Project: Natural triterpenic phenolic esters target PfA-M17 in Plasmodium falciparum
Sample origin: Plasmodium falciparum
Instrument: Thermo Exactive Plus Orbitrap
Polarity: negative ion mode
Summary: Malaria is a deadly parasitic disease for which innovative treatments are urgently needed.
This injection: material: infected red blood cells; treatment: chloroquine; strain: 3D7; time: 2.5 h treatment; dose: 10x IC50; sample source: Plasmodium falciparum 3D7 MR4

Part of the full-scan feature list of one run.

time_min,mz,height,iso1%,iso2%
9.84,217.002,1.6e6,-,-
10.06,217.002,1.6e6,-,-
10.06,230.175,1.5e6,-,-
10.08,181.008,8.3e5,-,-
10.13,217.002,1.7e6,-,-
10.24,217.001,1.6e6,-,-
10.25,218.138,2.6e6,-,-
10.30,218.138,2.5e6,-,-
10.30,223.019,2.0e6,-,-
10.33,230.175,1.7e6,-,-
10.36,218.138,2.5e6,-,-
10.37,185.042,1.7e6,-,-
10.39,230.175,1.7e6,-,-
10.41,223.019,2.1e6,-,-
10.41,217.001,1.9e6,-,-
10.41,298.162,5.5e5,-,-
10.50,223.019,2.0e6,-,-
10.53,230.175,1.8e6,-,-
10.55,233.102,1.3e6,-,-
10.56,223.019,2.1e6,-,-
10.56,185.042,1.8e6,-,-
10.56,310.168,1.1e6,-,-
10.57,282.167,4.9e5,-,-
10.60,218.138,2.5e6,-,-
10.68,214.176,7.2e5,-,-
10.71,214.176,7.9e5,-,-
10.74,223.019,1.9e6,-,-
10.74,230.175,1.8e6,-,-
10.76,218.138,2.7e6,-,-
10.76,177.076,1.8e6,-,-
10.77,158.118,3.6e6,-,-
10.81,218.138,2.6e6,-,-
10.83,177.076,2.5e6,-,-
10.83,217.001,1.9e6,-,-
10.84,242.175,9.7e5,14,-
10.84,378.186,3.9e5,-,-
10.85,451.350,3.6e5,-,-
10.86,429.368,7.2e5,-,-
10.88,214.176,9.1e5,-,-
10.90,219.086,1.1e6,-,-
10.91,217.001,1.9e6,-,-
10.91,214.175,7.0e5,-,-
10.92,218.138,2.9e6,-,-
10.92,123.021,4.8e5,-,-
10.94,218.138,3.2e6,-,-
10.94,254.175,3.8e5,-,-
10.95,275.201,1.1e6,-,-
10.98,217.001,2.1e6,-,-
10.98,219.086,1.2e6,-,-
11.01,274.201,1.1e6,-,-
11.02,214.185,5.7e5,15,78
11.03,390.284,1.1e6,-,-
11.04,217.002,2.1e6,-,-
11.04,373.305,1.1e6,-,-
11.07,232.118,3.2e6,-,-
11.07,260.113,5.8e5,-,-
11.13,387.285,7.3e5,-,-
11.14,232.118,3.5e6,-,-
11.20,388.269,1.6e6,22,-
11.21,214.185,3.1e5,-,-
11.25,213.037,3.4e5,-,-
11.31,223.019,2.1e6,-,-
11.31,216.159,2.0e6,-,-
11.40,212.165,3.6e5,-,-
11.43,169.047,2.3e6,-,-
11.45,233.096,3.6e5,-,-
11.53,209.058,1.3e6,-,-
11.53,262.128,1.3e6,12,-
11.54,219.086,2.0e6,12,-
11.55,277.128,6.8e5,-,-
11.55,211.055,4.7e5,-,-
11.55,347.169,3.2e5,-,-
11.63,233.107,3.4e5,-,-
11.70,173.100,7.4e5,-,-
11.80,389.300,5.2e5,24,-
11.82,114.092,1.1e6,7,-
11.87,117.055,6.1e5,-,-
11.88,183.026,3.8e5,-,-
11.94,116.928,1.7e6,-,-
11.94,160.935,3.7e5,-,-
11.95,130.943,1.4e6,-,-
11.95,352.157,8.4e5,13,-
12.00,261.133,3.5e6,14,-
12.00,172.900,1.7e6,-,-
12.00,174.898,1.6e6,-,-
12.00,173.128,8.5e5,-,-
12.00,245.033,4.3e5,9,-
12.06,251.050,1.4e6,10,-
12.06,127.037,3.3e5,-,-
12.08,245.194,4.3e5,-,-
12.10,141.053,3.5e5,-,-
12.10,213.073,3.3e5,-,-
12.11,244.190,3.1e6,-,-
12.11,209.040,4.7e5,-,-
12.11,246.133,4.3e5,-,-
12.15,171.065,5.8e5,-,-
12.15,151.060,3.1e5,-,-
12.20,256.191,3.4e5,15,-
12.21,279.081,7.7e5,12,-
12.22,114.092,1.2e6,6,-
12.22,174.112,1.1e6,-,-
12.23,185.021,4.2e5,-,-
12.26,234.133,2.6e6,-,-
12.27,141.055,1.2e6,8,-
12.30,294.253,6.5e5,20,-
12.31,262.164,1.6e6,14,-
12.31,247.117,4.4e5,14,-
12.32,170.051,1.3e6,-,-
12.38,185.006,9.7e5,-,-
12.38,213.037,9.1e5,9,-
12.38,124.985,3.7e5,-,-
12.39,207.013,5.0e5,-,-
12.39,228.995,3.8e5,-,-
12.49,289.212,3.2e6,-,-
12.49,229.191,2.8e6,12,-
12.49,317.243,8.1e5,19,-
12.49,330.227,3.2e5,20,-
12.50,150.055,4.3e5,-,-
12.54,217.107,1.4e6,-,-
12.55,161.081,4.0e5,-,-
12.56,263.148,1.2e6,-,-
12.56,129.055,1.1e6,7,-
12.56,149.062,6.9e5,-,-
12.57,245.138,8.3e5,-,-
12.59,191.088,3.4e5,-,-
12.62,230.175,3.1e6,-,-
12.66,343.258,5.8e5,-,-
12.67,191.087,4.9e5,-,-
12.67,247.128,4.4e5,-,-
12.68,244.190,3.4e6,14,-
12.68,177.076,3.2e6,-,-
12.70,191.087,5.0e5,-,-
12.71,212.128,8.0e5,12,-
12.73,191.095,5.6e5,-,-
12.74,215.183,3.0e6,-,-
12.74,191.087,6.8e5,9,-
12.74,193.095,5.1e5,-,-
12.74,285.253,4.1e5,20,-
12.74,273.094,4.0e5,-,-
12.75,345.274,4.8e5,24,-
12.82,191.087,5.5e5,-,-
12.84,300.216,4.8e5,17,-
12.85,268.190,5.5e5,-,-
12.87,214.108,4.6e5,10,-
12.90,310.198,7.4e5,-,-
12.94,115.039,6.6e5,-,-
12.95,141.055,1.6e6,9,-
12.98,157.050,1.1e6,-,-
12.98,219.086,9.2e5,-,-
12.98,245.157,8.3e5,-,-
13.02,202.107,3.1e6,-,-
13.02,131.034,1.8e6,5,-
13.02,262.128,1.5e6,12,-
13.02,147.065,8.7e5,-,-
13.02,387.321,3.5e5,24,-
13.02,404.300,3.3e5,-,-
13.03,229.199,3.4e6,7,-
13.03,290.159,6.7e5,-,-
13.03,175.035,6.4e5,-,-
13.04,174.956,1.4e6,-,-
13.04,303.191,5.2e5,18,-
13.05,215.183,2.3e6,-,-
13.06,289.216,3.3e5,-,-
13.10,270.170,7.6e5,-,-
13.10,230.175,3.5e6,-,-
13.10,174.956,1.8e6,-,-
13.10,240.159,1.0e6,16,-
13.10,285.217,4.6e5,21,-
13.11,156.102,2.4e6,10,-
13.11,290.213,1.3e6,-,-
13.11,219.086,8.9e5,-,-
13.11,184.097,4.8e5,-,-
13.11,345.238,3.8e5,16,-
13.12,117.055,1.8e6,6,-
13.12,280.130,4.2e5,16,-
13.12,171.065,4.2e5,-,-
13.12,161.045,3.7e5,-,-
13.12,611.141,3.4e5,20,-
13.13,230.175,3.6e6,-,-
13.13,145.086,3.3e6,-,-
13.13,159.065,3.0e6,-,-
13.13,304.175,2.5e6,-,-
13.13,191.034,4.1e5,-,-
13.15,344.242,6.1e5,19,-
13.16,146.089,3.3e5,-,-
13.17,284.222,4.6e5,-,-
13.17,305.178,3.8e5,-,-
13.18,332.206,5.0e5,19,-
13.19,159.065,3.3e6,7,-
13.19,147.029,6.8e5,-,-
13.19,150.091,4.5e5,9,-
13.22,154.086,1.3e6,9,-
13.23,156.102,2.8e6,-,-
13.24,115.003,4.1e5,-,-
13.25,242.211,3.0e6,-,-
13.25,282.206,5.4e5,19,-
13.26,174.956,2.7e6,-,-
13.28,243.214,4.7e5,-,-
13.30,174.956,2.9e6,-,-
13.31,141.016,3.8e6,-,-
